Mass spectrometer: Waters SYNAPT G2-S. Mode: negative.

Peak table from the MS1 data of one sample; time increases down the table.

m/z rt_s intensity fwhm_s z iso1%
273.171 300 1.4e3 6 - -
461.074 300 1.2e3 8 - -
444.189 300 9.4e2 5 - -
429.216 300 9.3e2 7 - -
204.067 300 6.5e2 6 - -
266.140 300 5.1e2 4 - -
363.075 300 3.6e2 6 - -
352.825 300 3.3e2 52 - -
554.123 300 3.0e2 10 - -
361.151 301 3.1e3 4 1 18
243.124 301 2.7e3 6 1 16
429.213 301 9.1e2 10 - -
292.997 301 8.9e2 22 1 27
288.128 301 7.6e2 4 - -
203.070 301 3.6e2 4 - -
265.106 301 3.5e2 10 - -
359.174 301 3.0e2 14 - -
223.061 302 4.1e3 4 1 13
199.098 302 3.0e3 5 1 12
221.080 302 2.6e3 5 - -
443.068 302 1.5e3 6 1 15
319.047 302 1.1e3 5 - -
483.106 302 1.0e3 5 1 30
391.105 302 8.1e2 6 - -
135.081 302 6.9e2 4 - -
417.213 302 6.7e2 7 1 28
245.044 302 5.7e2 5 - -
179.072 302 5.7e2 5 - -
341.029 302 4.8e2 5 - -
469.210 302 3.3e2 5 - -
391.151 302 3.0e2 51 - -
385.188 303 4.7e3 5 1 24
268.156 303 3.1e3 5 1 15
457.079 303 1.4e3 6 1 22
221.118 303 1.3e3 9 1 22
381.229 303 1.3e3 5 - -
246.077 303 4.8e2 5 - -
388.105 303 4.1e2 6 - -
137.097 303 3.3e2 5 - -
479.104 303 3.2e2 5 - -
257.082 303 3.2e2 8 - -
215.108 304 3.1e3 5 1 13
663.270 304 6.5e2 4 - -
327.085 304 5.8e2 5 - -
175.025 304 5.1e2 7 - -
432.225 304 4.9e2 8 - -
425.147 304 4.7e2 7 - -
261.007 304 4.6e2 22 - -
479.157 304 3.3e2 4 - -
759.253 304 3.0e2 7 - -
379.048 305 1.3e3 5 - -
227.107 305 1.1e3 4 - -
245.119 305 9.8e2 5 - -
463.125 305 5.2e2 8 1 32
395.029 305 4.5e2 13 - -
269.139 305 4.5e2 10 - -
332.118 305 3.9e2 17 - -
555.047 305 3.6e2 13 - -
351.021 305 3.3e2 14 - -
284.150 306 2.2e3 5 1 22
409.149 306 1.1e3 4 - -
507.117 306 6.9e2 5 - -
393.160 306 6.4e2 10 - -
286.167 306 6.3e2 8 - -
359.170 306 6.0e2 7 - -
257.140 306 3.7e2 4 - -
359.022 306 3.5e2 22 - -
197.118 306 3.4e2 9 - -
197.082 307 8.3e2 6 - -
254.857 307 6.4e2 26 - -
271.155 307 6.0e2 8 - -
347.188 307 5.7e2 6 - -
525.273 307 5.6e2 5 - -
276.088 307 5.4e2 5 - -
285.134 307 5.2e2 5 - -
324.143 307 4.6e2 5 - -
260.874 307 4.6e2 30 - -
240.043 307 4.5e2 6 - -
376.107 307 4.4e2 5 - -
323.137 308 1.2e3 5 - -
288.182 308 1.0e3 6 - -
387.113 308 8.2e2 5 - -
373.097 308 4.7e2 6 - -
431.232 308 4.0e2 6 - -
185.072 308 3.5e2 5 - -
153.092 308 3.0e2 6 - -
435.223 308 3.0e2 8 - -
383.045 309 1.2e3 27 1 24
306.135 309 8.1e2 6 - -
347.208 309 7.9e2 7 - -
425.182 309 6.1e2 5 1 22
386.090 309 5.8e2 4 - -
201.113 309 5.3e2 6 - -
206.082 309 3.7e2 7 - -
336.859 309 3.6e2 18 - -
404.176 309 3.5e2 25 - -
152.895 309 3.0e2 20 - -
229.018 311 9.1e2 20 - -
486.182 311 6.3e2 13 - -
273.171 311 5.4e2 10 - -
345.154 311 3.5e2 7 - -
407.195 311 3.4e2 9 - -
225.114 311 3.4e2 6 - -
242.997 311 3.1e2 24 - -
265.145 312 1.5e3 13 1 20
180.912 312 1.3e3 34 - -
364.999 312 1.3e3 17 1 16
289.166 312 5.7e2 7 - -
439.161 312 4.5e2 7 - -
145.931 312 3.7e2 73 - -
788.274 312 3.5e2 4 - -
245.859 312 3.2e2 30 - -
379.144 313 2.7e3 8 1 22
193.035 313 1.1e3 10 - -
305.063 313 5.6e2 4 - -
241.883 313 3.4e2 21 - -
152.917 313 3.2e2 39 - -
503.122 314 2.1e3 6 1 20
361.188 314 1.2e3 6 - -
240.125 314 6.6e2 7 - -
258.992 314 6.2e2 13 - -
232.875 314 4.3e2 39 - -
270.829 314 3.3e2 53 - -
827.172 314 3.0e2 7 - -
483.179 315 3.8e3 6 1 23
199.097 315 1.8e3 7 1 16
448.220 315 1.7e3 5 1 25
451.161 315 1.3e3 8 1 28
323.079 315 7.7e2 5 - -
550.165 315 6.8e2 6 1 50
357.154 315 4.9e2 6 - -
481.141 315 4.9e2 8 - -
375.167 315 4.6e2 6 - -
581.145 315 3.8e2 5 - -
477.139 315 3.6e2 5 - -
346.133 315 3.4e2 19 - -
362.163 316 5.8e2 5 - -
219.846 316 5.8e2 19 - -
295.155 316 4.9e2 8 - -
572.147 316 3.8e2 5 1 56
391.198 317 2.1e3 6 - -
200.129 317 8.7e2 5 - -
320.154 317 8.2e2 6 - -
157.087 317 8.1e2 6 - -
443.193 317 6.0e2 7 - -
196.098 317 5.0e2 7 - -
440.171 317 4.9e2 5 - -
395.175 317 4.7e2 6 - -
196.885 317 4.2e2 46 - -
230.139 317 3.6e2 4 - -
283.265 317 3.3e2 8 - -
475.089 318 7.9e2 6 - -
411.171 318 6.0e2 6 - -
513.076 318 5.8e2 16 - -
186.929 318 4.1e2 21 - -
475.127 318 3.3e2 6 - -
257.820 318 3.2e2 16 - -
284.150 319 2.8e3 6 - -
355.141 319 2.8e3 6 - -
334.134 319 1.1e3 6 - -
221.843 319 6.4e2 12 - -
238.891 319 4.8e2 13 - -
162.023 319 4.4e2 6 - -
404.185 319 3.2e2 10 - -
373.187 320 1.1e3 8 - -
435.223 320 7.8e2 5 - -
360.113 320 6.0e2 15 - -
248.900 320 5.2e2 17 - -
473.147 321 3.4e3 5 1 37
245.140 321 1.6e3 5 - -
256.156 321 1.3e3 5 - -
270.135 321 9.7e2 8 - -
571.115 321 5.1e2 6 - -
243.124 321 4.1e2 8 - -
379.177 321 3.5e2 7 - -
262.110 321 3.3e2 8 - -
558.209 321 3.1e2 7 - -
339.110 323 1.2e3 6 - -
282.136 323 5.9e2 6 - -
473.074 324 4.4e3 6 1 20
266.140 324 3.8e3 5 1 14
297.041 324 2.2e3 6 1 18
217.018 324 2.1e3 50 - -
263.129 324 1.1e3 9 - -
783.126 324 7.3e2 5 1 40
459.226 324 7.2e2 8 - -
495.057 324 6.2e2 5 - -
593.026 324 5.2e2 4 - -
119.050 324 4.6e2 22 - -
571.043 324 4.5e2 6 - -
533.067 324 4.0e2 6 - -
471.092 325 4.8e3 6 1 28
569.060 325 4.2e3 6 1 20
433.115 325 3.1e3 5 1 25
899.230 325 1.2e3 4 - -
306.064 325 9.6e2 5 - -
585.029 325 9.5e2 5 - -
591.042 325 6.9e2 7 - -
259.098 325 6.8e2 4 - -
689.010 325 5.1e2 5 - -
549.035 325 4.4e2 4 - -
921.211 325 4.4e2 4 - -
142.123 325 3.9e2 4 - -
286.042 325 3.3e2 4 - -
432.227 326 6.9e2 3 - -
323.078 326 6.8e2 5 - -
531.081 326 5.0e2 5 - -
157.123 326 4.9e2 4 - -
199.134 326 4.0e2 9 - -
271.063 326 3.3e2 4 - -
199.007 327 2.0e3 41 - -
339.032 327 4.6e2 12 - -
463.256 327 3.5e2 10 - -
299.056 328 8.9e2 5 - -
191.144 328 7.2e2 4 - -
323.198 328 4.6e2 4 - -
201.113 329 3.7e3 5 - -
473.147 329 2.5e3 7 - -
461.144 329 7.7e2 6 - -
224.048 329 7.1e2 8 - -
285.171 329 5.5e2 7 - -
559.112 329 4.6e2 5 - -
209.061 329 3.9e2 9 - -
278.882 329 3.4e2 13 - -
221.080 330 4.6e3 5 - -
281.140 330 2.1e3 21 - -
319.047 330 1.4e3 5 - -
335.019 330 1.2e3 9 - -
283.050 330 8.2e2 5 - -
223.040 330 8.0e2 10 - -
401.146 330 7.6e2 6 - -
341.028 330 6.9e2 5 - -
225.056 330 4.7e2 12 - -
130.966 330 4.6e2 31 - -
211.098 330 4.3e2 6 - -
621.111 330 3.1e2 26 - -
364.181 330 3.0e2 10 - -
335.005 331 2.8e3 25 - -
113.024 331 9.3e2 5 - -
287.107 331 8.0e2 17 - -
491.033 331 7.1e2 5 - -
116.928 331 6.5e2 73 - -
410.128 332 4.4e3 8 1 22
395.172 332 2.0e3 9 1 29
149.024 332 1.1e3 6 - -
369.119 332 6.8e2 7 - -
527.084 332 6.4e2 8 - -
351.001 332 6.3e2 7 - -
313.166 332 3.7e2 5 - -
171.102 332 3.4e2 30 - -
254.140 332 3.1e2 9 - -
387.167 333 1.7e3 7 - -
354.990 333 1.1e3 21 1 23
530.076 333 4.3e2 9 - -
415.197 333 3.0e2 10 - -
243.124 335 1.6e3 9 - -
577.123 335 3.1e2 18 - -
459.094 336 2.5e3 5 1 24
214.145 336 8.8e2 4 - -
459.236 336 8.0e2 4 - -
259.098 336 7.4e2 4 - -
268.156 336 6.1e2 10 - -
577.252 336 5.2e2 5 - -
370.985 336 4.3e2 17 - -
111.008 336 3.3e2 35 - -
405.075 336 3.1e2 24 - -
242.140 337 4.5e3 4 - -
116.035 337 1.6e3 4 - -
270.135 337 1.5e3 4 - -
283.062 337 6.0e2 6 - -
411.170 337 5.8e2 5 - -
579.118 337 3.4e2 21 - -
227.039 337 3.1e2 18 - -
397.148 338 1.6e3 5 - -
174.956 338 9.9e2 44 - -
505.139 338 8.8e2 4 - -
453.176 338 7.6e2 5 - -
345.156 338 7.4e2 5 - -
399.166 338 3.0e2 16 - -
269.046 339 5.0e3 18 1 16
267.066 339 5.0e3 4 1 12
196.098 339 3.0e3 5 - -
175.025 339 2.8e3 5 - -
557.135 339 2.6e3 19 1 31
252.043 339 2.2e3 4 - -
511.087 339 1.9e3 4 - -
413.183 339 1.5e3 6 - -
113.024 339 1.5e3 5 - -
541.067 339 1.1e3 4 - -
195.045 339 8.4e2 4 - -
445.079 339 6.8e2 6 - -
223.040 339 6.8e2 4 - -
365.034 339 4.8e2 14 - -
282.142 339 4.7e2 24 - -
187.097 339 3.5e2 11 - -
358.133 340 2.2e3 8 - -
407.009 340 1.9e3 18 1 25
254.140 340 1.1e3 4 - -
306.996 340 7.4e2 24 - -
255.161 340 7.2e2 8 - -
477.178 340 4.2e2 6 - -
262.111 340 3.4e2 5 - -
522.202 340 3.2e2 6 - -
137.061 340 3.0e2 50 - -
547.078 341 3.1e3 5 1 22
245.140 341 3.0e3 10 1 11
273.077 341 2.7e3 6 - -
471.093 341 2.4e3 6 - -
415.189 341 1.3e3 8 - -
431.230 341 1.3e3 5 1 35
373.187 341 1.2e3 5 - -
299.186 341 1.1e3 5 - -
393.123 341 1.1e3 4 - -
569.061 341 9.2e2 4 - -
346.133 341 3.0e2 9 - -
373.130 342 4.3e3 5 - -
445.245 342 2.4e3 4 - -
285.041 342 2.1e3 5 - -
507.153 342 1.8e3 4 - -
335.015 342 1.2e3 13 - -
318.063 342 1.2e3 7 - -
337.092 342 8.7e2 5 - -
401.147 342 7.0e2 4 - -
280.119 342 6.5e2 7 - -
554.107 342 5.3e2 23 - -
372.142 342 5.1e2 23 - -
223.097 342 3.7e2 6 - -
298.039 342 3.6e2 5 - -
637.141 342 3.0e2 21 - -
463.126 343 4.8e3 5 1 22
285.135 343 3.8e3 3 - -
479.103 343 2.7e3 5 - -
201.113 343 1.5e3 6 - -
343.212 343 8.7e2 5 - -
319.048 343 7.2e2 7 - -
137.024 343 7.2e2 18 - -
371.082 343 7.2e2 5 - -
340.039 343 6.7e2 13 - -
253.145 343 6.6e2 18 - -
361.146 343 3.7e2 8 - -
241.145 344 1.6e3 4 - -
439.189 344 1.6e3 4 - -
385.151 344 1.2e3 8 - -
251.129 344 9.7e2 5 - -
307.116 344 5.5e2 5 - -
230.140 344 4.7e2 4 - -
436.164 344 3.4e2 10 - -
371.136 346 2.3e3 4 - -
473.110 346 2.1e3 4 - -
197.119 346 1.3e3 6 - -
328.072 346 6.2e2 6 - -
455.157 346 5.3e2 7 - -
315.182 346 5.2e2 20 - -
441.213 346 3.9e2 10 - -
507.117 346 3.8e2 8 - -
555.110 346 3.6e2 6 - -
541.031 346 3.5e2 26 - -
421.209 347 4.6e3 3 - -
443.192 347 2.2e3 4 - -
495.224 347 6.9e2 12 1 34
371.171 347 5.3e2 8 - -
247.101 347 4.7e2 14 - -
627.135 347 4.5e2 12 - -
541.103 347 3.3e2 21 - -
203.082 347 3.2e2 22 - -
429.214 348 4.1e3 4 1 20
439.166 348 2.3e3 5 - -
359.172 348 1.9e3 6 - -
373.151 348 1.9e3 6 - -
456.989 348 7.8e2 14 - -
199.997 348 6.5e2 4 - -
193.035 348 6.2e2 19 - -
425.183 348 5.3e2 13 - -
353.034 348 5.0e2 18 - -
435.132 348 4.8e2 3 - -
359.022 348 4.5e2 7 - -
349.132 348 4.2e2 6 - -
393.161 348 3.0e2 15 - -
339.037 349 4.9e3 14 - -
363.166 349 3.8e3 5 - -
459.227 349 1.9e3 6 - -
525.156 349 1.5e3 7 - -
287.187 349 1.5e3 8 - -
345.157 349 9.5e2 7 - -
349.166 349 8.7e2 17 - -
301.147 349 8.5e2 9 - -
301.129 349 8.1e2 3 - -
1105.551 349 6.2e2 5 - -
292.123 349 5.1e2 16 - -
398.075 349 3.6e2 24 - -
212.002 349 3.5e2 22 - -
607.133 349 3.5e2 22 - -
337.003 349 3.4e2 8 - -
365.163 349 3.2e2 20 - -
271.156 350 2.4e3 8 1 23
270.135 350 1.7e3 4 - -
677.305 350 1.2e3 5 - -
295.131 350 9.6e2 6 - -
442.152 350 9.6e2 4 - -
362.163 350 9.3e2 12 - -
